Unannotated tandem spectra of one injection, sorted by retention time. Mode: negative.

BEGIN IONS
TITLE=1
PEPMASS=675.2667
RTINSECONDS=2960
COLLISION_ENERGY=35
643.2541 100
599.4135 45
END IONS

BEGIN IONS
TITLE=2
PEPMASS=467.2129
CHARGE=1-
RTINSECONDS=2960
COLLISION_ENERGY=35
421.2916 100
305.2131 18
423.2580 6
END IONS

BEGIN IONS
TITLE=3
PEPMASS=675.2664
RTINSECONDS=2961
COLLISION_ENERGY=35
643.4107 100
599.3170 54
642.7986 9
END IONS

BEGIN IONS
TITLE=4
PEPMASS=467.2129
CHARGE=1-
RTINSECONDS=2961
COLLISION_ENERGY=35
421.2538 100
305.1346 8
423.1029 7
END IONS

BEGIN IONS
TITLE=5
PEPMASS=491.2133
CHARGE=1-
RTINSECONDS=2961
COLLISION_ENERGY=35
447.2466 100
474.3272 20
475.3407 19
349.3332 11
END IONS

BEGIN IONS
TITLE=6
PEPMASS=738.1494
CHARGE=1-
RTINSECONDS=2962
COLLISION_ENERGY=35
650.2290 100
648.2355 19
649.3247 18
693.8902 6
END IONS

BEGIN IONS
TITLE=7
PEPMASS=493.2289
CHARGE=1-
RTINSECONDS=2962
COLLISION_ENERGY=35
447.3213 100
474.4957 9
349.2917 5
END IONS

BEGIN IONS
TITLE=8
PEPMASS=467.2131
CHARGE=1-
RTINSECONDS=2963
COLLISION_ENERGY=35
421.2455 100
423.2562 10
305.2526 6
END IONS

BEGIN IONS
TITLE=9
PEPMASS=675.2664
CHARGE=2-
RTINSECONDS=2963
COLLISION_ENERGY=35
643.2813 100
599.2982 63
575.3688 6
512.3716 5
END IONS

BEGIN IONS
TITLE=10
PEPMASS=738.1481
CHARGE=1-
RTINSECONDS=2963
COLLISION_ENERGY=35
650.2476 100
648.2156 25
649.3148 24
END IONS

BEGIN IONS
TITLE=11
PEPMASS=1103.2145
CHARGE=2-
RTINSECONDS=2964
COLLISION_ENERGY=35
538.1508 100
591.3030 85
597.2148 73
969.7915 67
943.4309 63
775.6942 56
1071.2860 54
923.2085 53
419.4760 45
673.6275 45
1016.7893 44
927.2603 35
1084.6512 32
415.3638 32
END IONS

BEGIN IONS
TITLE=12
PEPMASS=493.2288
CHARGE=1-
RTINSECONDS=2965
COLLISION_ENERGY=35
447.2878 100
END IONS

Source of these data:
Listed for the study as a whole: Petroselinum crispum, blank sample
Acquired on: LTQ-FT (Thermo Fisher Scientific)
Sample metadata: tissue: shoot; cultivar: Paramount; organism: Petroselinum crispum; treatment: cultivation shelf grown
Dataset: LC-MS analysis of parsley
